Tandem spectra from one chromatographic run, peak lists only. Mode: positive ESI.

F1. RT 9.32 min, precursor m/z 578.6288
strong (>30%): 578.627
medium (5-30%): 270.318 300.320 324.363 326.383 576.639
weak (<5%): 107.049 109.103 164.016 206.040 237.120 239.235 240.239 251.165 267.273 268.299 270.238 272.273 280.319 282.321 284.326 295.297 296.327 298.301 301.338 312.333 323.331 327.371 352.398 354.371 421.395 461.339 561.939 562.626 576.496

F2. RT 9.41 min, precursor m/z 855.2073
strong (>30%): 855.208
medium (5-30%): 223.064 299.062 300.060 355.070 356.070 357.068 359.028 361.025 371.102
weak (<5%): 167.056 224.064 225.045 226.044 239.098 285.008 286.009 287.006 297.083 301.060 302.061 303.019 358.068 360.028 362.021 372.104 373.094 374.088 375.076 416.037 429.089 430.088 431.089 432.082 446.116 447.116

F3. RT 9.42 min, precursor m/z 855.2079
strong (>30%): 855.208
medium (5-30%): 223.064 299.062 300.063 301.057 355.068 356.070 357.067 359.027 360.027 361.024
weak (<5%): 167.055 224.062 225.053 226.042 239.099 281.051 285.009 286.011 287.004 297.082 298.087 343.012 358.071 362.023 371.100 372.100 373.091 374.098 415.036 417.030 429.083 430.089 431.086 432.087 447.114

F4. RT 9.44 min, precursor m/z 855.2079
strong (>30%): 855.209
medium (5-30%): 223.062 224.060 225.040 285.007 299.064 300.059 301.062 355.071 356.065 357.068 358.072 359.022 360.031 361.026 372.093 373.096 375.076 429.084
weak (<5%): 167.053 168.054 222.118 270.980 281.051 283.022 286.010 303.015 304.021 359.062 359.085 362.034 371.108 374.094 430.082 431.079 433.089

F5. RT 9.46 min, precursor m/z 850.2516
strong (>30%): 223.064 299.059 355.070 359.029
medium (5-30%): 167.054 191.044 224.064 225.046 226.043 239.096 281.050 283.056 285.006 297.074 300.061 301.057 303.022 318.124 340.993 344.925 355.033 356.067 357.066 358.071 360.023 361.026 371.100 372.099 373.090 375.078 415.057 426.291 429.090 430.080 431.089 575.498

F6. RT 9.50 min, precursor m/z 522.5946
strong (>30%): 522.594
medium (5-30%): 268.298 270.312 296.329 328.357 520.583
weak (<5%): 95.087 110.094 141.165 239.236 254.278 256.298 267.265 272.291 275.166 283.312 284.334 287.272 291.146 294.096 300.320 310.341 312.366 313.318 338.376 341.394 352.355 352.389 356.392 370.348 505.563

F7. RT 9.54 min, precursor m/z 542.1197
strong (>30%): 542.120
medium (5-30%): 538.618 539.620
weak (<5%): 149.060 167.060 169.046 222.838 241.096 256.267 257.267 266.994 281.052 282.274 282.327 284.048 284.291 285.338 299.062 300.069 300.290 300.329 301.055 301.291 301.326 302.061 303.066 311.284 339.386 342.033 347.979 351.325 418.034 424.449 499.268 537.624 540.541

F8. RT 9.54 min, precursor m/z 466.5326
strong (>30%): 466.535
medium (5-30%): 300.322 338.376
weak (<5%): 104.977 107.051 179.105 186.215 196.211 212.239 325.164 339.395 362.358

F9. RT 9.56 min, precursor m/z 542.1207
strong (>30%): 542.120
medium (5-30%): 538.617 539.621
weak (<5%): 167.056 169.049 299.061 300.064 300.325 301.060 302.061 540.617

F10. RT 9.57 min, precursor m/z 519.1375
strong (>30%): 167.055 299.062
medium (5-30%): 149.044 150.044 168.055 225.042 226.037 239.095 240.088 266.998 270.316 281.051 282.051 283.033 300.062 301.058 326.963 344.973 345.982 361.028
weak (<5%): 97.103 113.004 147.063 207.027 208.039 221.080 224.060 265.020 332.266 342.987 346.973 347.193 359.023 367.990 417.023 516.461

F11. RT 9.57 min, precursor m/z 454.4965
strong (>30%): 300.324
medium (5-30%): 282.315 301.323 356.389 452.521
weak (<5%): 122.104 144.175 155.015 171.015 251.128 272.296 283.318 296.329 300.011 302.338 338.379 357.338 357.390 358.384 367.413

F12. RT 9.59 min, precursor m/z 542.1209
strong (>30%): 538.615 539.625 542.124
medium (5-30%): 167.057 299.061 300.325 301.063 301.328 302.062 540.618
weak (<5%): 197.077 202.189 226.047 228.044 228.223 256.245 256.267 282.271 282.318 283.043 283.287 284.267 284.324 289.174 300.066 301.234 301.293 303.052 328.356 347.978 356.393 499.270 537.627 538.549 540.499 540.540

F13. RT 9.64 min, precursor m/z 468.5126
strong (>30%): 466.533
medium (5-30%): 205.125 214.098 233.078 253.084 282.320 301.336 314.344 326.383 338.376 339.374 340.353 340.402 342.410 356.383 422.434 424.494

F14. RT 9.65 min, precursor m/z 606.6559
strong (>30%): 606.656
medium (5-30%): 267.263 284.331 296.336 323.336 340.393
weak (<5%): 123.112 209.108 247.129 268.252 270.330 282.276 282.308 284.294 294.310 297.334 298.347 299.350 300.323 312.356 326.372 328.363 341.406 352.387 353.402 354.378 356.369 454.514 560.233 588.604 590.667 591.670 603.420 604.383 604.547 604.645

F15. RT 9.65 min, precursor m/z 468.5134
strong (>30%): 466.532
medium (5-30%): 149.094 190.999 254.273 300.335 338.378 339.381 340.397 356.384 357.400 466.239 466.478
weak (<5%): 110.109

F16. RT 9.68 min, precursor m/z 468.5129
strong (>30%): 356.384 466.536
medium (5-30%): 212.241 216.237 226.247 239.226 284.292 338.380 339.390 340.394 466.467 468.514

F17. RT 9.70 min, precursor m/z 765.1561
strong (>30%): 765.155
medium (5-30%): 223.063 224.064 225.050 299.060 301.053 355.071 356.070 357.066 373.104
weak (<5%): 207.032 226.046 227.032 281.049 282.043 283.028 285.020 286.010 287.002 288.004 297.078 300.069 302.056 303.018 358.069 359.021 359.066 360.024 371.100 372.102 374.105 375.075 431.085 433.091 505.106 507.364

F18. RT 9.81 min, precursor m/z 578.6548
strong (>30%): 578.655
medium (5-30%): 270.313 284.333 300.325 323.326 324.363 326.377 576.649
weak (<5%): 165.106 190.013 208.163 211.057 223.090 239.237 259.994 267.263 268.299 270.274 278.281 285.341 295.295 296.321 298.350 301.327 308.335 313.369 314.304 326.338 327.386 328.353 338.377 340.394 352.388 385.266 562.624 563.628

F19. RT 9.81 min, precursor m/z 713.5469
strong (>30%): 433.307 434.307
medium (5-30%): 144.100 157.107 182.060 184.076 201.122 205.122 219.195 237.236 312.281 334.216 423.322 433.237 472.358 576.642 711.579 713.551

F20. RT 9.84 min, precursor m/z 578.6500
strong (>30%): 578.652
medium (5-30%): 270.319 284.335 300.322 323.330 326.374 338.380 340.400 576.647
weak (<5%): 97.101 109.103 267.272 268.294 271.307 295.293 296.326 299.356 300.283 301.336 311.352 313.360 324.361 328.356 352.391 356.398 408.419 473.186 562.610 575.388

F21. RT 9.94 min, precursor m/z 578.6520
strong (>30%): 578.649
medium (5-30%): 268.296 296.333 300.326 326.383 327.383 576.640
weak (<5%): 111.118 124.931 125.135 267.271 268.265 270.271 270.313 271.317 282.320 284.330 299.307 299.353 301.324 310.343 324.357 325.341 326.340 340.391 356.385 375.288 437.182 501.290 533.321

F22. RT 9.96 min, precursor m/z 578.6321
strong (>30%): 578.628
medium (5-30%): 267.263 270.317 282.312 284.329 300.328 301.326 324.365 326.379 327.380 340.389 576.635
weak (<5%): 95.088 101.075 137.063 153.154 216.230 242.290 256.254 268.287 270.286 280.257 295.300 296.330 298.350 310.351 323.329 328.354 338.389 350.372 352.399 356.393 427.442 563.658 575.404 575.646

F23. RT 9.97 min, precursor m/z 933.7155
strong (>30%): 335.213 845.627 846.636 915.708 916.725 933.711
medium (5-30%): 175.150 247.134 317.208 401.268 483.349 485.354 530.357 553.384 565.388 566.379 569.363 597.484 599.494 621.490 635.464 637.480 653.469 654.482 680.492 681.510 693.502 763.575 764.576 765.572 781.612 793.608 794.603 804.626 805.627 847.621

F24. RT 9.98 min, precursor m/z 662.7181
strong (>30%): 662.721
medium (5-30%): 174.189 240.278 282.314 284.298 300.329 301.326 303.009 324.361 338.383 378.369 426.428 573.513 597.257
weak (<5%): 125.136 138.048 165.999 392.308 647.665

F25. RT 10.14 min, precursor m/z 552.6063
strong (>30%): 267.266 296.331 356.388 550.618 552.603
medium (5-30%): 268.273 284.333 297.325 300.338 338.376 340.395 357.393 534.593
weak (<5%): 97.109 109.107 114.086 123.113 125.097 151.148 194.183 211.201 227.263 240.236 240.266 282.315 285.332 294.344 298.312 310.350 326.375 339.379 358.385 366.410 535.591 536.596 537.605

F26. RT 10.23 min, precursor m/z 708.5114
strong (>30%): 495.265 551.327 552.333 607.392 663.453
medium (5-30%): 439.202 440.207 496.268 497.271 608.390 609.390 664.459
weak (<5%): 300.317 383.141 551.230 553.334 607.239 607.290 610.400 665.457

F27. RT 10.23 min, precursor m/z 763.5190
strong (>30%): 101.073
medium (5-30%): 102.076 102.131 761.572
weak (<5%): 98.078 101.120 136.125 155.013 162.113 184.078 224.075 321.243 467.372 498.373 551.342 663.457

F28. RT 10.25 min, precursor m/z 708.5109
strong (>30%): 495.266 551.327 552.332 607.391 663.453
medium (5-30%): 439.203 440.207 496.267 553.337 608.393 609.401 664.456
weak (<5%): 383.137 441.202 495.172 497.272 551.217 554.341 665.461

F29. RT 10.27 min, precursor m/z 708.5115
strong (>30%): 495.265 496.270 551.329 552.330 607.386 663.452
medium (5-30%): 439.199 440.202 497.273 553.342 608.392 609.390 664.458
weak (<5%): 147.010 148.037 149.135 193.191 236.136 282.308 283.153 316.125 327.064 356.371 363.167 364.176 383.171 496.137 498.259 607.166 610.398 654.264 662.934 665.467 688.463 704.677 704.856

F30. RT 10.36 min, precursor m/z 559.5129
strong (>30%): 559.514
medium (5-30%): 106.067
weak (<5%): 158.959 219.180 221.182 274.251 278.243 387.328

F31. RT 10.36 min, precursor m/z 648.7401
strong (>30%): 648.732
medium (5-30%): 323.326 646.716
weak (<5%): 115.958 145.105 151.149 177.091 195.067 236.146 285.075 300.317 340.348 340.406 341.396 365.233 536.507 592.682 632.705 647.036

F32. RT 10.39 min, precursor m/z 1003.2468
strong (>30%): 299.060 355.069 356.069 357.068 359.024 371.098 1003.247
medium (5-30%): 167.055 223.061 225.044 239.094 285.009 286.009 297.080 300.062 301.059 303.022 358.068 360.027 361.027 372.103 373.094 374.085 429.089 430.090 431.090 445.116 447.123
weak (<5%): 224.061 281.045 298.086 302.060 415.034 417.031 448.117 504.110

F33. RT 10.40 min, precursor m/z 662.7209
strong (>30%): 300.329 662.716
medium (5-30%): 181.108 212.234 282.280 282.320 284.328 301.333 311.292 323.326 340.376 341.371 352.398 440.203 495.266 496.266 505.542 573.312 578.664 617.346

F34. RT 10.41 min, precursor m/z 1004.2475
strong (>30%): 355.070 357.068 1004.253
medium (5-30%): 167.058 223.058 224.062 239.094 285.016 287.003 299.063 300.061 301.061 302.062 356.067 358.074 359.028 360.032 361.029 371.098 372.103 373.093 374.097 375.084 429.087 430.088 431.087 447.114 448.114
weak (<5%): 149.048 168.062 225.064 286.010 297.077 305.021 342.007 446.136

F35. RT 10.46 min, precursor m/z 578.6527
strong (>30%): 300.327 578.651
medium (5-30%): 268.307 282.281 282.322 284.331 295.303 296.322 324.363 326.375 562.633 576.638
weak (<5%): 95.085 97.111 239.242 254.291 256.300 266.297 267.269 270.283 270.315 282.242 283.283 295.273 301.321 320.344 327.383 338.376 339.379 340.385 575.382

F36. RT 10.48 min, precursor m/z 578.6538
strong (>30%): 578.651
medium (5-30%): 267.265 268.299 270.311 300.325 324.358 326.377 576.650
weak (<5%): 101.059 109.099 111.119 116.109 123.122 180.069 215.144 239.234 256.261 269.285 282.280 282.305 284.332 295.304 296.284 296.331 298.306 299.302 301.335 310.287 310.364 312.355 323.323 338.374 340.389 352.387 370.366 562.624

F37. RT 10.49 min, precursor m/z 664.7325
strong (>30%): 300.322 662.710 664.729
medium (5-30%): 123.115 123.941 136.051 144.150 178.120 276.969 282.282 284.290 285.269 300.283 301.331 325.317 327.394 340.359 341.300 341.399 352.396 356.385 381.092 413.170 424.453 551.309 622.050 661.410 662.660

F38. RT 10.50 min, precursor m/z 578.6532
strong (>30%): 578.652
medium (5-30%): 268.298 295.298 296.323 300.323 324.361 326.369 562.623 576.645
weak (<5%): 125.136 184.208 186.220 208.190 217.199 239.239 255.285 256.264 267.265 270.312 281.292 282.278 282.317 284.331 301.324 325.357 338.379 340.389 352.386 356.383 442.333 562.574 563.629

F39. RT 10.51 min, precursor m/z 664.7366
strong (>30%): 300.325 662.711 664.729
medium (5-30%): 141.160 215.021 237.213 265.252 268.939 271.168 282.277 282.314 284.293 301.321 311.292 322.347 323.322 340.396 356.362 410.473 495.265 512.419 549.928 551.269 552.327 579.326 607.376 663.010

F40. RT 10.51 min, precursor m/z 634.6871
strong (>30%): 356.391 634.680
medium (5-30%): 97.102 272.299 281.281 282.285 298.306 300.326 305.301 308.332 310.342 323.324 325.353 326.374 338.375 352.365 551.607 569.974 618.644 632.645 632.708
weak (<5%): 570.303 592.671

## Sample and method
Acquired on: maXis
Method: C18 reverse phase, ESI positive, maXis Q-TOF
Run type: blank
Project: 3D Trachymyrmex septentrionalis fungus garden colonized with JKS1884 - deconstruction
